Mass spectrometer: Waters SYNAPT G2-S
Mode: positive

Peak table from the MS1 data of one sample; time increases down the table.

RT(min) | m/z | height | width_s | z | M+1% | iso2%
1.92 | 132.044 | 4.5e4 | 12 | - | - | -
1.92 | 201.122 | 4.1e4 | 12 | - | - | -
1.92 | 129.054 | 1.1e4 | 12 | - | - | -
1.92 | 367.060 | 1.1e4 | 12 | - | - | -
1.92 | 197.065 | 8.5e3 | 12 | - | - | -
1.92 | 229.117 | 7.9e3 | 16 | - | - | -
1.92 | 269.109 | 6.3e3 | 20 | - | - | -
1.92 | 199.020 | 5.7e3 | 16 | - | - | -
1.92 | 274.090 | 4.5e3 | 25 | - | - | -
1.92 | 255.132 | 4.5e3 | 24 | - | - | -
1.92 | 195.111 | 4.0e3 | 25 | - | - | -
1.92 | 213.122 | 3.0e3 | 20 | - | - | -
1.92 | 123.044 | 2.9e3 | 29 | - | - | -
1.92 | 254.100 | 2.8e3 | 33 | - | - | -
1.92 | 155.069 | 2.6e3 | 12 | - | - | -
1.92 | 212.090 | 2.2e3 | 16 | - | - | -
1.92 | 286.071 | 2.2e3 | 37 | - | - | -
1.92 | 238.105 | 2.1e3 | 20 | - | - | -
1.98 | 188.070 | 1.4e6 | 25 | - | - | -
1.98 | 146.059 | 6.3e5 | 17 | - | - | -
1.98 | 118.064 | 1.7e5 | 17 | - | - | -
1.98 | 132.080 | 2.9e4 | 24 | - | - | -
1.98 | 344.204 | 2.5e4 | 17 | - | - | -
1.98 | 151.037 | 2.2e4 | 12 | - | - | -
1.98 | 160.075 | 1.2e4 | 20 | - | - | -
1.98 | 130.064 | 1.0e4 | 17 | - | - | -
1.98 | 399.122 | 1.0e4 | 17 | 1 | 19 | -
1.98 | 301.137 | 9.7e3 | 20 | - | - | -
1.98 | 171.063 | 9.0e3 | 12 | - | - | -
1.98 | 134.059 | 7.0e3 | 20 | - | - | -
1.98 | 283.126 | 6.4e3 | 17 | - | - | -
1.98 | 309.140 | 6.0e3 | 45 | - | - | -
1.98 | 117.070 | 5.4e3 | 17 | - | - | -
1.98 | 211.107 | 4.7e3 | 25 | - | - | -
1.98 | 241.103 | 3.3e3 | 25 | - | - | -
1.98 | 269.148 | 3.3e3 | 25 | - | - | -
1.98 | 229.065 | 3.1e3 | 37 | - | - | -
1.98 | 209.127 | 3.0e3 | 17 | - | - | -
1.98 | 145.062 | 3.0e3 | 33 | - | - | -
1.98 | 111.043 | 2.8e3 | 33 | - | - | -
1.98 | 255.082 | 2.7e3 | 24 | - | - | -
1.98 | 172.095 | 2.7e3 | 29 | - | - | -
2.04 | 335.065 | 6.5e5 | 20 | - | - | -
2.04 | 313.083 | 5.3e5 | 20 | - | - | -
2.04 | 208.041 | 2.9e5 | 16 | - | - | -
2.04 | 271.073 | 1.0e5 | 40 | - | - | -
2.04 | 162.054 | 7.0e4 | 12 | 1 | 8 | -
2.04 | 225.068 | 6.0e4 | 20 | - | - | -
2.04 | 281.111 | 4.7e4 | 17 | - | - | -
2.04 | 317.118 | 3.9e4 | 12 | - | - | -
2.04 | 385.143 | 1.6e4 | 16 | 1 | 15 | -
2.04 | 166.085 | 1.2e4 | 16 | - | - | -
2.04 | 167.033 | 6.3e3 | 20 | - | - | -
2.04 | 427.154 | 4.2e3 | 29 | - | - | -
2.04 | 267.077 | 4.1e3 | 32 | - | - | -
2.04 | 253.115 | 2.8e3 | 29 | - | - | -
2.04 | 141.019 | 2.6e3 | 45 | - | - | -
2.04 | 164.038 | 2.4e3 | 20 | - | - | -
2.04 | 205.120 | 2.0e3 | 12 | - | - | -
2.04 | 121.065 | 2.0e3 | 37 | - | - | -
2.12 | 245.096 | 1.6e4 | 45 | - | - | -
2.12 | 244.153 | 6.6e3 | 24 | - | - | -
2.12 | 403.153 | 3.4e3 | 20 | - | - | -
2.12 | 423.123 | 3.1e3 | 13 | - | - | -
2.12 | 195.063 | 2.3e3 | 32 | - | - | -
2.12 | 191.105 | 2.3e3 | 29 | - | - | -
2.12 | 273.092 | 2.2e3 | 37 | - | - | -
2.12 | 119.049 | 2.2e3 | 41 | - | - | -
2.12 | 425.138 | 2.2e3 | 32 | 1 | 43 | -
2.12 | 197.079 | 2.2e3 | 34 | - | - | -
2.12 | 209.114 | 2.1e3 | 44 | - | - | -
2.18 | 197.127 | 1.9e4 | 17 | - | - | -
2.18 | 381.112 | 7.0e3 | 17 | - | - | -
2.18 | 395.091 | 4.7e3 | 22 | - | - | -
2.18 | 325.123 | 4.4e3 | 24 | - | - | -
2.18 | 179.069 | 2.8e3 | 25 | - | - | -
2.18 | 181.084 | 2.6e3 | 40 | - | - | -
2.18 | 379.096 | 2.2e3 | 17 | - | - | -
2.18 | 355.099 | 2.2e3 | 29 | - | - | -
2.18 | 161.095 | 1.9e3 | 29 | - | - | -
2.26 | 243.132 | 1.7e5 | 13 | - | - | -
2.26 | 263.100 | 2.3e4 | 29 | - | - | -
2.26 | 383.128 | 1.9e4 | 24 | 1 | 18 | -
2.26 | 134.059 | 1.7e4 | 17 | - | - | -
2.26 | 130.065 | 1.6e4 | 20 | - | - | -
2.26 | 401.138 | 8.8e3 | 17 | - | - | -
2.26 | 207.064 | 8.1e3 | 37 | - | - | -
2.26 | 174.054 | 6.2e3 | 17 | - | - | -
2.26 | 167.106 | 4.2e3 | 20 | - | - | -
2.26 | 189.126 | 3.8e3 | 13 | - | - | -
2.26 | 149.059 | 3.1e3 | 41 | - | - | -
2.26 | 225.122 | 2.7e3 | 22 | - | - | -
2.26 | 163.074 | 2.3e3 | 45 | - | - | -
2.31 | 287.098 | 2.0e6 | 17 | - | - | -
2.31 | 130.049 | 3.7e5 | 17 | 1 | 5 | -
2.31 | 265.115 | 2.2e5 | 12 | - | - | -
2.31 | 118.064 | 1.8e5 | 17 | - | - | -
2.31 | 136.075 | 5.4e4 | 20 | - | - | -
2.31 | 129.065 | 5.1e4 | 17 | - | - | -
2.31 | 147.076 | 2.8e4 | 17 | - | - | -
